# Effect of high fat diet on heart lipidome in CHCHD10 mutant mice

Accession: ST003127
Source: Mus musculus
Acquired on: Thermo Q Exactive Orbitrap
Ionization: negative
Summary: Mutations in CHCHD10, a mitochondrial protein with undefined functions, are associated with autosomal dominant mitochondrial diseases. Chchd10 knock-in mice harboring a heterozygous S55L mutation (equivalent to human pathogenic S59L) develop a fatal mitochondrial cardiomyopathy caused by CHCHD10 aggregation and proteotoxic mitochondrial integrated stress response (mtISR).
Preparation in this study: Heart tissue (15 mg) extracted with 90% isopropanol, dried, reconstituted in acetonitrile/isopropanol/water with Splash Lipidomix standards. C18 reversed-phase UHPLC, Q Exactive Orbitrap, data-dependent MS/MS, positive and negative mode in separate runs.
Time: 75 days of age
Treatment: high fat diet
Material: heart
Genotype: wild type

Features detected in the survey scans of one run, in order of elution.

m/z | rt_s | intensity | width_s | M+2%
362.8754 | 312 | 6.4e4 | 29 | -
653.3018 | 313 | 5.3e5 | 7 | -
303.2329 | 313 | 1.6e5 | 8 | -
722.2238 | 313 | 1.4e5 | 14 | -
708.2894 | 313 | 1.0e5 | 14 | -
1159.5969 | 313 | 9.5e4 | 8 | -
590.3118 | 313 | 7.7e4 | 7 | -
673.3087 | 313 | 7.5e4 | 16 | -
1153.5848 | 313 | 5.3e4 | 7 | -
295.2277 | 314 | 4.8e5 | 10 | -
1155.6637 | 314 | 3.1e5 | 8 | 43
624.2015 | 314 | 2.2e5 | 8 | -
672.2085 | 314 | 1.6e5 | 8 | -
670.2084 | 314 | 1.5e5 | 9 | -
1087.5202 | 314 | 1.2e5 | 8 | -
734.2607 | 314 | 1.1e5 | 9 | -
736.2625 | 314 | 1.0e5 | 10 | -
1187.5714 | 314 | 9.7e4 | 6 | -
236.1052 | 314 | 8.2e4 | 10 | -
424.2473 | 314 | 6.3e4 | 8 | -
622.2551 | 315 | 6.6e5 | 8 | -
1071.5458 | 315 | 5.7e5 | 8 | 19
640.3018 | 315 | 5.1e5 | 9 | -
1131.6631 | 315 | 4.7e5 | 7 | -
1135.5977 | 315 | 3.7e5 | 7 | 21
660.2533 | 315 | 3.2e5 | 15 | -
718.2890 | 315 | 2.9e5 | 7 | -
644.2369 | 315 | 2.8e5 | 10 | -
327.2330 | 315 | 2.7e5 | 7 | -
323.1898 | 315 | 2.0e5 | 7 | -
665.2057 | 315 | 1.7e5 | 8 | -
868.5174 | 315 | 1.6e5 | 9 | -
1592.8930 | 315 | 1.3e5 | 7 | -
711.2118 | 315 | 1.2e5 | 8 | -
1197.5678 | 315 | 9.9e4 | 5 | -
614.2480 | 315 | 9.7e4 | 6 | -
622.1770 | 315 | 9.6e4 | 8 | -
632.3559 | 315 | 9.2e4 | 7 | -
1139.5324 | 315 | 8.3e4 | 8 | -
1169.5218 | 315 | 8.2e4 | 6 | -
578.3019 | 316 | 4.0e5 | 9 | 44
654.2363 | 316 | 3.7e5 | 9 | -
608.2382 | 316 | 2.9e5 | 9 | -
850.4709 | 316 | 2.3e5 | 8 | -
640.3266 | 316 | 2.2e5 | 7 | -
724.3059 | 316 | 2.0e5 | 10 | -
669.2023 | 316 | 1.5e5 | 9 | -
571.2881 | 316 | 1.3e5 | 12 | -
1152.5825 | 316 | 1.3e5 | 6 | -
1199.6497 | 316 | 1.1e5 | 8 | -
872.4519 | 316 | 1.0e5 | 8 | -
328.2362 | 316 | 1.0e5 | 3 | -
1165.5861 | 316 | 8.6e4 | 8 | -
523.9678 | 316 | 7.8e4 | 8 | -
293.1791 | 317 | 5.5e5 | 7 | -
611.3136 | 317 | 2.0e5 | 9 | -
582.2365 | 317 | 1.7e5 | 10 | -
672.2919 | 317 | 1.7e5 | 12 | -
625.2302 | 317 | 1.3e5 | 7 | -
319.2278 | 317 | 1.1e5 | 6 | -
712.2214 | 317 | 8.9e4 | 9 | -
487.3471 | 317 | 8.8e4 | 9 | -
469.2571 | 317 | 8.2e4 | 3 | -
738.1968 | 317 | 6.9e4 | 9 | -
649.2921 | 317 | 6.8e4 | 17 | -
728.2406 | 319 | 6.3e4 | 13 | -
565.2733 | 320 | 3.0e5 | 9 | -
676.2270 | 320 | 9.1e4 | 9 | -
606.3026 | 320 | 7.2e4 | 7 | -
478.2938 | 320 | 6.2e4 | 8 | -
648.2920 | 321 | 1.9e5 | 8 | -
343.2278 | 321 | 1.5e5 | 9 | -
1083.6635 | 322 | 4.6e5 | 6 | 21
616.3024 | 322 | 4.2e5 | 7 | -
554.3020 | 322 | 3.9e5 | 7 | 33
533.2881 | 322 | 3.1e5 | 7 | -
241.1810 | 322 | 2.9e5 | 8 | -
700.3060 | 322 | 2.8e5 | 7 | -
684.2895 | 322 | 1.2e5 | 6 | -
710.2601 | 322 | 1.2e5 | 7 | -
762.2769 | 322 | 8.8e4 | 7 | -
709.2546 | 322 | 8.5e4 | 5 | -
643.3400 | 322 | 8.0e4 | 7 | -
716.2795 | 322 | 7.8e4 | 7 | -
1128.5850 | 322 | 6.4e4 | 9 | -
293.2123 | 322 | 5.2e4 | 19 | -
486.3435 | 323 | 3.0e5 | 13 | -
291.1603 | 323 | 2.5e5 | 17 | -
1107.6639 | 323 | 2.1e5 | 8 | -
694.2888 | 323 | 2.0e5 | 6 | -
1111.5976 | 323 | 1.7e5 | 8 | -
1133.6777 | 323 | 1.5e5 | 6 | -
844.5167 | 323 | 1.4e5 | 8 | -
1151.6499 | 323 | 1.4e5 | 5 | -
712.2615 | 323 | 9.3e4 | 6 | -
279.2327 | 323 | 6.7e4 | 8 | -
390.8702 | 323 | 6.7e4 | 7 | -
1175.6493 | 323 | 5.9e4 | 6 | -
698.3080 | 323 | 5.3e4 | 9 | -
682.3340 | 324 | 3.0e5 | 8 | -
557.2878 | 324 | 2.7e5 | 7 | -
1093.6266 | 324 | 2.5e5 | 6 | -
554.3253 | 324 | 1.7e5 | 7 | 40
1025.5644 | 326 | 5.0e5 | 7 | 24
631.3368 | 326 | 1.9e5 | 8 | -
604.3181 | 326 | 1.3e5 | 6 | -
1087.5973 | 326 | 1.0e5 | 15 | -
654.3411 | 326 | 9.8e4 | 7 | -
1157.6772 | 326 | 5.7e4 | 7 | -
647.3203 | 327 | 3.3e5 | 8 | -
433.2359 | 327 | 2.3e5 | 10 | -
1069.6243 | 327 | 2.3e5 | 6 | -
636.2540 | 327 | 2.0e5 | 8 | -
630.2363 | 327 | 1.7e5 | 8 | -
1047.5465 | 327 | 1.6e5 | 6 | -
616.3263 | 327 | 1.1e5 | 7 | -
303.2330 | 327 | 1.1e5 | 8 | -
666.3182 | 327 | 8.8e4 | 6 | -
826.4705 | 327 | 8.5e4 | 3 | -
606.3239 | 327 | 8.1e4 | 6 | -
600.2027 | 327 | 7.9e4 | 7 | -
450.2627 | 328 | 5.5e5 | 8 | -
585.2568 | 328 | 4.4e5 | 8 | -
1001.5641 | 328 | 3.5e5 | 6 | 17
598.2557 | 328 | 2.6e5 | 7 | -
584.2380 | 328 | 1.7e5 | 7 | -
503.3162 | 328 | 1.6e5 | 9 | -
1023.5452 | 328 | 1.4e5 | 6 | -
620.2364 | 328 | 1.3e5 | 8 | -
596.3348 | 328 | 9.8e4 | 7 | -
698.2239 | 328 | 8.9e4 | 7 | -
645.2014 | 328 | 7.5e4 | 6 | -
558.2368 | 328 | 7.5e4 | 8 | -
641.2064 | 328 | 7.4e4 | 7 | -
221.1545 | 328 | 6.5e4 | 12 | -
231.9316 | 329 | 3.7e5 | 51 | -
620.2609 | 329 | 1.3e5 | 6 | -
249.9780 | 329 | 1.2e5 | 8 | -
235.9260 | 329 | 9.4e4 | 13 | -
625.2935 | 329 | 8.1e4 | 5 | -
267.0734 | 329 | 6.1e4 | 7 | -
652.2269 | 329 | 6.1e4 | 7 | -
485.2674 | 329 | 5.7e4 | 5 | -
367.2158 | 330 | 1.6e5 | 7 | -
637.3296 | 331 | 4.5e5 | 9 | -
267.1966 | 333 | 4.2e5 | 7 | -
566.3125 | 333 | 1.6e5 | 7 | -
717.2947 | 333 | 6.8e4 | 9 | -
554.3020 | 334 | 4.8e5 | 8 | 30
591.2874 | 334 | 2.5e5 | 9 | -
387.2154 | 334 | 1.7e5 | 7 | -
301.2174 | 334 | 1.2e5 | 6 | -
762.2757 | 334 | 1.1e5 | 11 | -
622.2887 | 334 | 1.1e5 | 11 | 40
539.2932 | 334 | 1.0e5 | 6 | -
522.2842 | 334 | 8.6e4 | 7 | -
1133.6764 | 334 | 6.9e4 | 7 | -
517.2506 | 334 | 5.6e4 | 6 | -
751.2641 | 334 | 5.2e4 | 6 | -
1083.6637 | 335 | 5.9e5 | 7 | 25
616.3026 | 335 | 4.9e5 | 8 | -
1019.6114 | 335 | 3.7e5 | 8 | 29
995.6112 | 335 | 3.4e5 | 6 | 22
648.2925 | 335 | 2.7e5 | 8 | -
694.2890 | 335 | 2.6e5 | 7 | -
415.2256 | 335 | 1.9e5 | 6 | -
1151.6510 | 335 | 1.9e5 | 7 | -
649.3102 | 335 | 1.8e5 | 9 | -
1045.6247 | 335 | 1.7e5 | 7 | -
684.2898 | 335 | 1.6e5 | 9 | -
1100.6538 | 335 | 1.4e5 | 6 | -
716.2807 | 335 | 1.4e5 | 8 | -
838.5608 | 335 | 1.2e5 | 6 | -
709.2528 | 335 | 1.1e5 | 7 | -
545.2710 | 335 | 1.0e5 | 8 | -
323.2591 | 335 | 9.6e4 | 10 | -
710.2605 | 335 | 9.2e4 | 7 | -
608.3583 | 335 | 9.1e4 | 6 | -
611.2722 | 335 | 8.4e4 | 7 | -
639.2776 | 335 | 7.1e4 | 8 | -
752.2762 | 335 | 6.3e4 | 8 | -
1063.5987 | 335 | 6.3e4 | 9 | -
977.5637 | 335 | 5.7e4 | 6 | -
830.2630 | 335 | 5.5e4 | 5 | -
1113.6125 | 335 | 5.4e4 | 5 | -
483.2730 | 336 | 3.9e5 | 7 | -
700.3058 | 336 | 3.2e5 | 9 | 7
594.2817 | 336 | 1.4e5 | 8 | -
712.2610 | 336 | 1.3e5 | 8 | -
512.3588 | 336 | 9.2e4 | 10 | -
411.2421 | 336 | 8.8e4 | 7 | -
768.2933 | 336 | 7.7e4 | 9 | -
643.3412 | 336 | 7.0e4 | 7 | -
461.2677 | 336 | 7.0e4 | 5 | -
1219.6373 | 336 | 6.8e4 | 6 | -
297.2435 | 337 | 3.3e5 | 8 | -
546.2866 | 337 | 6.7e4 | 6 | -
784.2670 | 337 | 5.6e4 | 7 | -
528.2732 | 338 | 6.5e5 | 7 | 6
526.3147 | 338 | 2.6e5 | 8 | -
567.2878 | 338 | 1.7e5 | 9 | -
858.5328 | 338 | 9.5e4 | 11 | -
455.2685 | 338 | 5.5e4 | 6 | -
520.2699 | 340 | 3.1e5 | 8 | -
493.2512 | 340 | 1.2e5 | 7 | 32
457.2745 | 340 | 5.6e4 | 7 | -
407.1876 | 341 | 2.2e5 | 12 | -
424.1778 | 341 | 1.6e5 | 20 | -
475.1751 | 341 | 5.2e4 | 9 | -
801.9851 | 342 | 2.9e5 | 6 | -
658.3345 | 342 | 1.8e5 | 8 | -
663.3454 | 342 | 1.6e5 | 8 | -
607.3376 | 342 | 1.1e5 | 7 | -
623.3201 | 342 | 1.0e5 | 6 | -
559.3046 | 342 | 9.3e4 | 7 | -
665.2919 | 342 | 8.2e4 | 8 | -
908.5486 | 342 | 7.6e4 | 6 | -
744.3046 | 342 | 7.5e4 | 7 | -
447.2148 | 342 | 5.6e4 | 6 | -
734.3066 | 342 | 5.5e4 | 6 | -
642.3152 | 342 | 5.2e4 | 9 | -
726.3216 | 342 | 5.2e4 | 7 | -
682.3343 | 343 | 4.4e5 | 8 | 11
631.3372 | 343 | 2.7e5 | 8 | -
554.3246 | 343 | 1.5e5 | 7 | -
604.3185 | 343 | 1.4e5 | 8 | -
666.3198 | 343 | 1.2e5 | 8 | -
641.3041 | 343 | 1.2e5 | 7 | -
750.3219 | 343 | 1.1e5 | 8 | -
784.9944 | 343 | 1.0e5 | 7 | -
698.3080 | 343 | 7.6e4 | 8 | -
830.5926 | 343 | 6.8e4 | 8 | -
699.3249 | 343 | 6.4e4 | 9 | -
207.1389 | 343 | 6.0e4 | 48 | -
832.6080 | 343 | 5.8e4 | 9 | -
534.2368 | 343 | 5.8e4 | 7 | -
674.2246 | 343 | 5.7e4 | 12 | -
544.2661 | 344 | 5.6e5 | 8 | -
577.2764 | 344 | 2.1e5 | 8 | 12
561.2566 | 344 | 2.1e5 | 8 | -
612.2539 | 344 | 1.5e5 | 8 | -
574.2558 | 344 | 1.4e5 | 7 | -
953.5649 | 344 | 8.4e4 | 6 | -
854.5929 | 344 | 8.1e4 | 11 | -
522.2840 | 344 | 7.8e4 | 12 | -
560.2397 | 344 | 7.7e4 | 8 | -
1046.6300 | 344 | 6.9e4 | 6 | -
790.5401 | 344 | 5.5e4 | 18 | -
816.4859 | 344 | 5.4e4 | 8 | -
529.3318 | 345 | 2.4e5 | 7 | -
640.3629 | 345 | 1.8e5 | 7 | -
337.2058 | 345 | 1.4e5 | 7 | -
504.2736 | 345 | 1.3e5 | 7 | -
606.2369 | 345 | 9.0e4 | 11 | -
596.2378 | 345 | 8.0e4 | 9 | -
594.2649 | 345 | 7.5e4 | 7 | -
766.5400 | 345 | 7.1e4 | 11 | -
645.2639 | 345 | 6.5e4 | 7 | -
629.2463 | 345 | 6.2e4 | 6 | -
878.5927 | 345 | 5.6e4 | 7 | -
293.2125 | 345 | 5.2e4 | 11 | -
643.3195 | 347 | 2.9e5 | 8 | 4
554.2880 | 347 | 2.6e5 | 7 | -
307.1951 | 347 | 1.3e5 | 8 | -
681.2183 | 347 | 6.8e4 | 9 | -
960.5586 | 348 | 8.9e4 | 6 | -
635.2216 | 348 | 7.4e4 | 7 | -
279.2330 | 348 | 7.2e4 | 11 | -
1052.6237 | 348 | 6.3e4 | 8 | -
823.4796 | 348 | 5.6e4 | 7 | -
982.5405 | 348 | 5.5e4 | 5 | -
568.2500 | 349 | 4.0e5 | 7 | 2
552.3310 | 349 | 2.7e5 | 9 | -
619.2484 | 349 | 2.2e5 | 8 | -
967.5541 | 349 | 2.1e5 | 5 | 16
603.2328 | 349 | 1.4e5 | 7 | -
613.2315 | 349 | 1.3e5 | 8 | -
250.1449 | 349 | 1.3e5 | 8 | -
567.2332 | 349 | 1.1e5 | 6 | -
989.5361 | 349 | 1.1e5 | 5 | -
541.2322 | 349 | 1.0e5 | 7 | 33
581.2514 | 349 | 8.0e4 | 7 | -
582.1897 | 349 | 6.8e4 | 7 | -
578.1954 | 349 | 6.7e4 | 7 | -
1002.6062 | 349 | 6.3e4 | 6 | -
583.1966 | 349 | 6.2e4 | 7 | -
248.9219 | 349 | 6.1e4 | 18 | -
559.3750 | 349 | 5.4e4 | 7 | -
687.2355 | 350 | 6.7e4 | 7 | -
636.2378 | 350 | 6.6e4 | 6 | -
565.3098 | 350 | 5.3e4 | 7 | -
388.2530 | 351 | 5.8e5 | 7 | 5
592.3281 | 351 | 1.8e5 | 7 | -
546.2861 | 351 | 1.5e5 | 8 | -
417.2110 | 351 | 7.9e4 | 18 | -
502.2950 | 352 | 3.6e5 | 8 | -
243.1966 | 352 | 3.2e5 | 7 | -
646.2529 | 352 | 1.1e5 | 8 | -
1010.5756 | 352 | 8.1e4 | 8 | -
255.2331 | 352 | 7.2e4 | 9 | -
1032.5576 | 352 | 5.7e4 | 6 | -
534.2857 | 352 | 5.2e4 | 7 | -
594.2826 | 354 | 6.6e5 | 8 | 9
611.2728 | 354 | 3.0e5 | 7 | -
662.2701 | 354 | 1.9e5 | 8 | -
624.2713 | 354 | 1.4e5 | 7 | -
610.2557 | 354 | 1.1e5 | 6 | -
1053.5959 | 354 | 9.5e4 | 5 | -
584.2540 | 354 | 6.6e4 | 9 | -
724.2400 | 354 | 6.4e4 | 7 | -
679.2609 | 354 | 5.5e4 | 8 | -
678.2435 | 354 | 5.2e4 | 8 | -
656.2532 | 355 | 9.5e4 | 7 | -
548.3365 | 355 | 6.8e4 | 7 | -
555.3478 | 356 | 1.3e5 | 7 | -
1021.6281 | 356 | 1.1e5 | 6 | -
608.3189 | 357 | 6.5e5 | 8 | 6
480.3103 | 357 | 2.8e5 | 8 | -
592.3035 | 357 | 2.1e5 | 7 | -
676.3061 | 357 | 1.8e5 | 8 | -
530.3024 | 357 | 1.7e5 | 8 | 27
381.2320 | 357 | 8.7e4 | 7 | -
558.3250 | 357 | 8.3e4 | 8 | -
624.2935 | 357 | 7.8e4 | 7 | -
670.2898 | 357 | 7.6e4 | 8 | -
1035.6652 | 357 | 7.4e4 | 5 | -
660.2904 | 357 | 7.0e4 | 8 | -
692.2807 | 357 | 5.9e4 | 6 | -
598.2894 | 357 | 5.7e4 | 8 | -
473.2830 | 360 | 4.9e5 | 8 | 5
522.2859 | 360 | 1.5e5 | 8 | -
464.2786 | 360 | 9.0e4 | 8 | -
293.2126 | 360 | 7.0e4 | 8 | -
623.1647 | 360 | 6.2e4 | 8 | 69
633.3529 | 361 | 1.3e5 | 7 | -
668.3359 | 361 | 6.2e4 | 6 | -
606.3350 | 361 | 5.6e4 | 8 | -
752.3380 | 361 | 5.5e4 | 8 | -
684.3504 | 362 | 2.3e5 | 7 | 10
618.3434 | 362 | 5.7e4 | 7 | -
470.3491 | 362 | 5.4e4 | 7 | -
554.2887 | 363 | 1.4e5 | 8 | -
281.2487 | 363 | 1.2e5 | 11 | -
409.2363 | 363 | 1.2e5 | 8 | -
458.3492 | 363 | 9.4e4 | 7 | -
503.2978 | 363 | 8.6e4 | 9 | -
585.3048 | 364 | 9.2e4 | 7 | -
1047.6423 | 364 | 6.8e4 | 6 | -
425.2582 | 364 | 5.7e4 | 7 | -
702.3216 | 365 | 4.3e5 | 6 | -
618.3183 | 365 | 4.0e5 | 7 | -
650.3081 | 365 | 2.1e5 | 6 | -
651.3262 | 365 | 2.0e5 | 7 | -
686.3055 | 365 | 1.7e5 | 6 | -
764.2925 | 365 | 1.5e5 | 6 | -
718.2952 | 365 | 1.4e5 | 5 | -
488.3594 | 365 | 1.3e5 | 14 | -
770.3090 | 365 | 1.2e5 | 5 | -
572.3845 | 365 | 1.0e5 | 6 | -
719.3122 | 365 | 9.3e4 | 5 | -
714.2771 | 365 | 8.7e4 | 5 | -
711.2703 | 365 | 6.9e4 | 5 | -
556.3177 | 367 | 4.6e5 | 7 | -
1087.6948 | 367 | 4.4e5 | 5 | -
696.3052 | 367 | 1.8e5 | 6 | -
1155.6832 | 367 | 1.7e5 | 6 | -
590.3808 | 367 | 9.0e4 | 6 | -
1129.6657 | 368 | 4.1e5 | 6 | 20
1078.6690 | 368 | 2.3e5 | 7 | -
1113.6495 | 368 | 1.2e5 | 6 | -
1145.6429 | 368 | 8.8e4 | 3 | -
1021.6276 | 368 | 8.6e4 | 7 | -
528.2704 | 368 | 6.8e4 | 3 | -
572.3004 | 368 | 6.7e4 | 10 | -
1557.0079 | 369 | 2.9e5 | 6 | -
598.2884 | 369 | 1.9e5 | 12 | -
628.3472 | 369 | 1.3e5 | 7 | -
955.6160 | 369 | 1.3e5 | 6 | -
435.2514 | 369 | 1.0e5 | 8 | -
661.2930 | 369 | 9.8e4 | 10 | -
624.2916 | 370 | 5.7e5 | 10 | -
820.5171 | 370 | 1.1e5 | 8 | -
555.3105 | 370 | 1.1e5 | 6 | -
1052.6538 | 371 | 6.4e5 | 8 | -
1465.9694 | 371 | 3.6e5 | 169 | -
685.2536 | 371 | 3.2e5 | 8 | -
299.2590 | 371 | 2.5e5 | 14 | -
584.3582 | 371 | 2.3e5 | 7 | -
693.9974 | 371 | 2.3e5 | 35 | -
1134.5809 | 371 | 2.1e5 | 6 | -
1155.6202 | 371 | 1.3e5 | 8 | -
255.2326 | 371 | 1.3e5 | 7 | -
376.2524 | 371 | 1.3e5 | 5 | -
619.3399 | 371 | 1.2e5 | 8 | -
681.4107 | 371 | 1.2e5 | 7 | -
1233.6066 | 371 | 1.0e5 | 9 | -
754.2492 | 371 | 8.3e4 | 10 | -
681.2592 | 371 | 5.6e4 | 8 | -
532.2984 | 372 | 4.9e5 | 10 | -
1025.6352 | 372 | 3.7e5 | 8 | 32
